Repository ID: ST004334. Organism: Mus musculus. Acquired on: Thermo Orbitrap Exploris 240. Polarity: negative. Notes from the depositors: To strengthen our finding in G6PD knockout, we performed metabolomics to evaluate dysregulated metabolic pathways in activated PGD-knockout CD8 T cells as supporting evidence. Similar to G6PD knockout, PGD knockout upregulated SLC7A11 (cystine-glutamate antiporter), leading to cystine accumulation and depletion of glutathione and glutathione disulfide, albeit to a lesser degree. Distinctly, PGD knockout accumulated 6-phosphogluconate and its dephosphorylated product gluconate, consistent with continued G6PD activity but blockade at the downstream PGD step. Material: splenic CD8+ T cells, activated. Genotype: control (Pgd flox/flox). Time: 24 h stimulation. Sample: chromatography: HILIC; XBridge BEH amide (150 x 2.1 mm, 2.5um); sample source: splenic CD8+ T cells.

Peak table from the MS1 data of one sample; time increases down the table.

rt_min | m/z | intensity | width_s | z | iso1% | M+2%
15.77 | 742.457 | 1.5e5 | 16 | - | - | -
15.77 | 566.971 | 1.4e5 | 20 | - | - | -
15.77 | 823.960 | 1.3e5 | 21 | - | - | -
15.77 | 586.483 | 1.2e5 | 16 | - | - | -
15.77 | 623.969 | 1.2e5 | 19 | - | - | -
15.77 | 968.469 | 1.2e5 | 15 | - | - | -
15.77 | 636.994 | 1.0e5 | 18 | - | - | -
15.77 | 203.087 | 1.0e5 | 29 | - | - | -
15.77 | 553.947 | 9.1e4 | 10 | - | - | -
15.77 | 75.663 | 8.9e4 | 24 | - | - | -
15.77 | 422.992 | 8.4e4 | 16 | - | - | -
15.77 | 979.950 | 8.1e4 | 5 | - | - | -
15.77 | 342.977 | 8.0e4 | 19 | - | - | -
15.79 | 700.955 | 3.7e5 | 21 | - | - | -
15.79 | 577.950 | 3.7e5 | 29 | - | - | -
15.79 | 505.472 | 2.8e5 | 17 | - | - | -
15.79 | 346.009 | 2.1e5 | 19 | - | - | -
15.79 | 826.915 | 1.8e5 | 29 | - | - | -
15.79 | 753.937 | 1.6e5 | 22 | 1 | 50 | -
15.79 | 428.013 | 1.6e5 | 17 | - | - | -
15.79 | 857.446 | 1.5e5 | 25 | - | - | -
15.79 | 500.964 | 1.2e5 | 18 | - | - | -
15.79 | 560.978 | 1.1e5 | 30 | - | - | -
15.79 | 223.030 | 1.0e5 | 8 | - | - | -
15.79 | 717.966 | 9.9e4 | 5 | - | - | -
15.79 | 647.945 | 9.1e4 | 4 | - | - | -
15.79 | 512.944 | 8.4e4 | 10 | - | - | -
15.79 | 672.945 | 7.6e4 | 5 | - | - | -
15.80 | 483.965 | 4.9e5 | 29 | - | - | -
15.80 | 618.951 | 4.8e5 | 26 | - | - | -
15.80 | 659.953 | 4.0e5 | 25 | - | - | -
15.80 | 536.948 | 2.8e5 | 28 | - | - | -
15.80 | 203.082 | 1.9e5 | 32 | - | - | -
15.80 | 574.953 | 1.9e5 | 16 | - | - | -
15.80 | 525.468 | 1.8e5 | 27 | - | - | -
15.80 | 712.936 | 1.7e5 | 24 | - | - | -
15.80 | 586.932 | 1.6e5 | 5 | - | - | -
15.80 | 639.465 | 1.0e5 | 9 | - | - | -
15.80 | 248.997 | 9.5e4 | 24 | - | - | -
15.80 | 590.942 | 9.0e4 | 8 | - | - | -
15.80 | 183.014 | 8.7e4 | 5 | - | - | -
15.80 | 221.031 | 8.5e4 | 5 | - | - | -
15.80 | 410.002 | 7.0e4 | 5 | - | - | -
15.80 | 508.938 | 5.8e4 | 6 | - | - | -
15.82 | 638.948 | 6.2e5 | 33 | - | - | -
15.82 | 704.920 | 5.2e5 | 32 | - | - | -
15.82 | 550.949 | 2.9e5 | 13 | - | - | -
15.82 | 468.945 | 2.7e5 | 17 | - | - | -
15.82 | 475.950 | 2.6e5 | 30 | - | - | -
15.82 | 569.934 | 2.0e5 | 17 | - | - | -
15.82 | 494.969 | 1.9e5 | 14 | - | - | -
15.82 | 744.912 | 1.9e5 | 32 | - | - | -
15.82 | 495.946 | 1.8e5 | 32 | - | - | -
15.82 | 589.931 | 8.1e4 | 5 | - | - | -
15.82 | 810.884 | 6.9e4 | 6 | - | - | -
15.83 | 622.917 | 4.6e5 | 6 | - | - | -
15.83 | 556.944 | 4.0e5 | 5 | - | - | -
15.83 | 227.693 | 3.9e5 | 6 | - | - | -
15.83 | 662.909 | 1.8e5 | 10 | - | - | -
15.83 | 442.963 | 1.7e5 | 33 | - | - | -
15.83 | 528.933 | 1.6e5 | 7 | - | - | -
15.83 | 411.981 | 1.6e5 | 37 | - | - | -
15.83 | 454.944 | 1.5e5 | 6 | - | - | -
15.83 | 728.881 | 1.3e5 | 7 | - | - | -
15.83 | 487.930 | 1.3e5 | 6 | - | - | -
15.83 | 278.987 | 1.3e5 | 7 | - | - | -
15.83 | 507.927 | 8.3e4 | 5 | - | - | -
15.83 | 574.911 | 7.4e4 | 9 | - | - | -
15.83 | 314.969 | 7.2e4 | 5 | - | - | -
15.83 | 614.929 | 5.9e4 | 5 | - | - | -
15.83 | 504.928 | 5.4e4 | 4 | - | - | -
15.85 | 172.958 | 6.7e5 | 3 | - | - | -
15.85 | 196.994 | 4.3e5 | 4 | - | - | -
15.85 | 155.002 | 4.2e5 | 22 | - | - | -
15.85 | 474.941 | 3.6e5 | 5 | - | - | -
15.85 | 540.913 | 2.8e5 | 5 | - | - | -
15.85 | 458.909 | 2.6e5 | 5 | - | - | -
15.85 | 344.957 | 2.3e5 | 7 | - | - | -
15.85 | 386.942 | 2.1e5 | 12 | - | - | -
15.85 | 646.878 | 1.8e5 | 5 | - | - | -
15.85 | 564.874 | 1.5e5 | 5 | - | - | -
15.85 | 580.906 | 1.3e5 | 5 | 1 | 57 | -
15.85 | 466.953 | 1.1e5 | 4 | - | - | -
15.85 | 103.957 | 9.9e4 | 5 | - | - | -
15.85 | 466.925 | 9.4e4 | 4 | - | - | -
15.85 | 329.980 | 9.3e4 | 7 | - | - | -
15.85 | 604.867 | 8.8e4 | 4 | - | - | -
15.85 | 450.922 | 7.3e4 | 4 | - | - | -
15.85 | 492.907 | 7.1e4 | 4 | - | - | -
15.85 | 451.974 | 6.9e4 | 4 | - | - | -
15.85 | 232.979 | 6.2e4 | 4 | - | - | -
15.85 | 426.935 | 5.9e4 | 5 | - | - | -
15.85 | 242.965 | 5.5e4 | 6 | - | - | -
15.85 | 417.907 | 5.3e4 | 4 | - | - | -
15.85 | 245.997 | 4.4e4 | 4 | - | - | -
15.87 | 310.935 | 5.2e5 | 5 | - | - | -
15.87 | 200.955 | 3.4e5 | 16 | - | - | -
15.87 | 392.937 | 3.1e5 | 5 | - | - | -
15.87 | 304.940 | 2.2e5 | 8 | - | - | -
15.87 | 376.905 | 2.2e5 | 5 | - | - | -
15.87 | 258.987 | 2.0e5 | 7 | - | - | -
15.87 | 116.929 | 1.7e5 | 10 | - | - | -
15.87 | 384.949 | 1.5e5 | 5 | - | - | -
15.87 | 76.970 | 1.3e5 | 17 | - | - | -
15.87 | 147.947 | 1.0e5 | 10 | - | - | -
15.87 | 436.927 | 9.2e4 | 4 | - | - | -
15.87 | 482.870 | 8.5e4 | 4 | - | - | -
15.87 | 388.921 | 7.8e4 | 5 | - | - | -
15.87 | 416.898 | 7.0e4 | 4 | - | - | -
15.87 | 368.918 | 6.8e4 | 4 | - | - | -
15.87 | 369.971 | 6.7e4 | 4 | - | - | -
15.87 | 149.945 | 6.0e4 | 8 | - | - | -
15.87 | 522.864 | 5.8e4 | 3 | - | - | -
15.87 | 344.931 | 5.7e4 | 3 | - | - | -
15.87 | 115.077 | 5.6e4 | 33 | - | - | -
15.87 | 410.903 | 5.4e4 | 4 | - | - | -
15.87 | 588.836 | 5.1e4 | 3 | - | - | -
15.87 | 174.955 | 4.6e4 | 5 | - | - | -
15.87 | 280.969 | 4.2e4 | 4 | - | - | -
15.88 | 176.984 | 6.7e5 | 11 | 1 | 2 | 4
15.88 | 78.959 | 5.9e5 | 7 | - | - | -
15.88 | 294.904 | 2.8e5 | 5 | - | - | -
15.88 | 262.955 | 2.5e5 | 6 | - | - | -
15.88 | 162.960 | 2.0e5 | 7 | - | - | -
15.88 | 144.975 | 2.0e5 | 12 | - | - | -
15.88 | 240.947 | 1.9e5 | 9 | - | - | -
15.88 | 334.896 | 1.4e5 | 5 | - | - | -
15.88 | 220.945 | 1.2e5 | 7 | - | - | -
15.88 | 306.919 | 1.1e5 | 6 | - | - | -
15.88 | 302.948 | 1.0e5 | 5 | - | - | -
15.88 | 298.932 | 9.8e4 | 18 | - | - | -
15.88 | 198.966 | 8.8e4 | 7 | - | - | -
15.88 | 354.923 | 8.2e4 | 4 | - | - | -
15.88 | 286.917 | 8.1e4 | 5 | - | - | -
15.88 | 272.922 | 7.1e4 | 5 | - | - | -
15.88 | 506.832 | 6.5e4 | 5 | - | - | -
15.88 | 346.910 | 5.8e4 | 4 | - | - | -
15.88 | 114.056 | 5.5e4 | 119 | - | - | -
15.88 | 283.023 | 5.2e4 | 5 | - | - | -
15.88 | 347.884 | 5.1e4 | 5 | - | - | -
15.88 | 326.909 | 4.0e4 | 5 | - | - | -
15.88 | 612.796 | 3.9e4 | 5 | - | - | -
15.88 | 320.914 | 3.9e4 | 19 | - | - | -
15.88 | 342.894 | 3.8e4 | 25 | - | - | -
15.88 | 518.847 | 3.5e4 | 3 | - | - | -
15.88 | 247.977 | 3.4e4 | 4 | - | - | -
15.90 | 228.932 | 4.7e5 | 5 | - | - | -
15.90 | 100.986 | 2.6e5 | 17 | - | - | -
15.90 | 400.867 | 1.1e5 | 7 | - | - | -
15.90 | 204.913 | 7.9e4 | 14 | - | - | -
15.90 | 134.973 | 6.1e4 | 20 | - | - | -
15.90 | 264.908 | 5.7e4 | 16 | - | - | -
15.90 | 244.906 | 4.1e4 | 7 | - | - | -
15.90 | 278.932 | 3.9e4 | 9 | - | - | -
15.90 | 356.902 | 3.8e4 | 5 | - | - | -
15.90 | 127.897 | 3.6e4 | 35 | - | - | -
15.90 | 330.880 | 3.5e4 | 14 | - | - | -
15.90 | 125.899 | 3.4e4 | 9 | - | - | -
15.92 | 123.902 | 2.6e5 | 23 | - | - | -
15.92 | 224.916 | 8.2e4 | 24 | - | - | -
15.94 | 112.986 | 1.9e5 | 35 | - | - | -
15.94 | 505.988 | 3.9e4 | 43 | - | - | -
15.94 | 436.844 | 3.5e4 | 11 | - | - | -
15.99 | 174.947 | 1.4e5 | 9 | - | - | -
15.99 | 338.987 | 8.2e4 | 78 | - | - | -
16.02 | 116.935 | 3.9e4 | 67 | - | - | -
16.04 | 133.014 | 1.4e5 | 12 | - | - | -
16.04 | 238.911 | 4.7e4 | 27 | - | - | -
16.07 | 118.952 | 3.8e4 | 27 | - | - | -
16.10 | 121.030 | 2.3e5 | 17 | - | - | -
16.10 | 114.936 | 1.0e5 | 130 | - | - | -
16.13 | 89.025 | 7.3e5 | 12 | - | - | -
16.13 | 260.892 | 5.8e4 | 26 | - | - | -
16.13 | 198.918 | 5.7e4 | 66 | - | - | -
16.18 | 191.020 | 1.9e5 | 15 | - | - | -
16.21 | 125.900 | 1.1e5 | 114 | - | - | -
16.24 | 131.082 | 6.0e4 | 5 | - | - | -
16.27 | 178.973 | 4.5e5 | 15 | - | - | -
16.27 | 174.947 | 1.9e5 | 24 | - | - | -
16.30 | 196.994 | 1.8e5 | 20 | - | - | -
16.30 | 216.929 | 1.2e5 | 69 | - | - | -
16.32 | 119.017 | 2.6e5 | 12 | - | - | -
16.32 | 154.062 | 1.6e5 | 6 | 1 | 6 | -
16.32 | 215.065 | 7.3e4 | 15 | - | - | -
16.34 | 251.042 | 3.3e5 | 18 | 1 | 4 | -
16.34 | 171.075 | 2.9e5 | 9 | 1 | 4 | -
16.34 | 285.155 | 1.9e5 | 18 | 1 | 9 | -
16.34 | 133.014 | 1.9e5 | 20 | - | - | -
16.34 | 123.902 | 1.9e5 | 12 | - | - | -
16.34 | 253.078 | 6.0e4 | 15 | - | - | -
16.34 | 370.999 | 5.6e4 | 21 | - | - | -
16.37 | 213.086 | 6.0e5 | 15 | 1 | 6 | -
16.37 | 305.048 | 1.7e5 | 32 | 1 | 3 | 26
16.37 | 229.060 | 7.6e4 | 19 | 1 | 6 | -
16.37 | 227.071 | 5.6e4 | 32 | - | - | -
16.37 | 333.045 | 4.6e4 | 21 | - | - | -
16.39 | 172.958 | 5.3e5 | 20 | - | - | -
16.39 | 191.020 | 3.1e5 | 12 | - | - | -
16.39 | 194.906 | 2.1e5 | 17 | - | - | -
16.39 | 130.088 | 8.4e4 | 145 | - | - | -
16.49 | 133.014 | 1.8e5 | 152 | - | - | -
16.59 | 191.020 | 4.4e5 | 13 | - | - | -
16.92 | 155.002 | 4.4e5 | 59 | - | - | -
16.92 | 174.947 | 3.5e5 | 32 | - | - | -
16.95 | 235.954 | 5.3e4 | 19 | - | - | -
17.07 | 255.108 | 1.0e5 | 12 | 1 | 6 | -
17.07 | 174.954 | 7.3e4 | 39 | - | - | -
17.07 | 293.064 | 5.5e4 | 14 | - | - | -
17.07 | 156.078 | 4.8e4 | 12 | - | - | -
17.07 | 96.969 | 4.4e4 | 8 | - | - | -
17.09 | 271.082 | 7.1e4 | 15 | 1 | 7 | -
17.09 | 195.086 | 6.3e4 | 12 | - | - | -
17.12 | 131.083 | 6.5e5 | 5 | - | - | -
17.12 | 155.002 | 4.7e5 | 89 | - | - | -
17.12 | 119.017 | 2.8e5 | 48 | - | - | -
17.12 | 78.959 | 1.7e5 | 21 | - | - | -
17.14 | 145.098 | 5.1e5 | 4 | - | - | -
17.14 | 154.948 | 2.1e5 | 43 | - | - | -
17.16 | 196.994 | 3.1e5 | 70 | 1 | 2 | 5
17.16 | 221.031 | 4.6e4 | 27 | - | - | -
17.19 | 179.038 | 1.3e5 | 12 | - | - | -
17.19 | 232.979 | 1.3e5 | 45 | - | - | -
17.19 | 232.925 | 1.3e5 | 62 | - | - | -
17.19 | 270.003 | 8.6e4 | 118 | - | - | -
17.21 | 319.064 | 1.5e5 | 16 | - | - | -
17.21 | 227.102 | 1.1e5 | 13 | 1 | 7 | -
17.21 | 265.057 | 6.8e4 | 16 | - | - | -
17.23 | 145.098 | 7.3e5 | 14 | 1 | 6 | -
17.23 | 78.959 | 1.6e5 | 6 | - | - | -
17.23 | 174.954 | 7.4e4 | 11 | - | - | -
17.33 | 119.017 | 2.7e5 | 14 | - | - | -
17.33 | 78.959 | 1.7e5 | 9 | - | - | -
17.33 | 208.935 | 9.4e4 | 54 | - | - | -
17.35 | 210.932 | 3.6e4 | 54 | - | - | -
17.40 | 234.914 | 2.5e5 | 12 | - | - | -
17.43 | 123.902 | 1.5e5 | 76 | - | - | -
17.47 | 132.030 | 9.4e4 | 99 | - | - | -
17.50 | 146.046 | 3.8e4 | 87 | - | - | -
17.55 | 119.017 | 2.3e5 | 22 | - | - | -
17.55 | 174.954 | 4.1e4 | 15 | - | - | -
17.60 | 234.914 | 4.0e5 | 12 | - | - | -
17.73 | 178.973 | 1.8e5 | 133 | - | - | -
17.78 | 234.914 | 5.6e5 | 11 | - | - | -
17.78 | 196.895 | 1.6e5 | 14 | - | - | -
17.78 | 195.906 | 1.5e5 | 61 | - | - | -
17.78 | 111.009 | 1.4e5 | 48 | 1 | 3 | -
17.81 | 78.959 | 1.8e5 | 5 | - | - | -
17.84 | 314.906 | 3.5e4 | 123 | - | - | -
17.95 | 234.914 | 6.5e5 | 10 | - | - | -
17.95 | 196.895 | 1.9e5 | 10 | - | - | -
17.95 | 195.906 | 1.6e5 | 10 | - | - | -
17.98 | 194.946 | 2.2e5 | 50 | - | - | -
18.16 | 114.936 | 4.6e4 | 23 | - | - | -
18.19 | 111.009 | 1.4e5 | 29 | - | - | -
18.25 | 172.958 | 5.6e5 | 30 | - | - | -
18.28 | 173.009 | 3.5e4 | 128 | - | - | -
18.39 | 196.895 | 2.1e5 | 30 | - | - | -
18.42 | 195.906 | 1.8e5 | 78 | - | - | -
18.45 | 176.936 | 1.6e5 | 71 | - | - | -
18.58 | 119.017 | 2.1e5 | 47 | - | - | -
18.73 | 155.002 | 4.6e5 | 47 | - | - | -
18.91 | 141.017 | 5.9e5 | 50 | - | - | -
19.21 | 172.958 | 6.5e5 | 47 | - | - | -
19.34 | 195.906 | 1.5e5 | 9 | - | - | -
19.37 | 89.024 | 7.1e5 | 18 | - | - | -
19.40 | 119.017 | 1.6e5 | 9 | - | - | -
19.46 | 121.030 | 1.9e5 | 13 | - | - | -
19.49 | 172.958 | 7.0e5 | 20 | - | - | -
19.52 | 195.906 | 1.6e5 | 11 | - | - | -
19.58 | 89.024 | 7.2e5 | 9 | - | - | -
19.64 | 89.025 | 6.5e5 | 6 | - | - | -
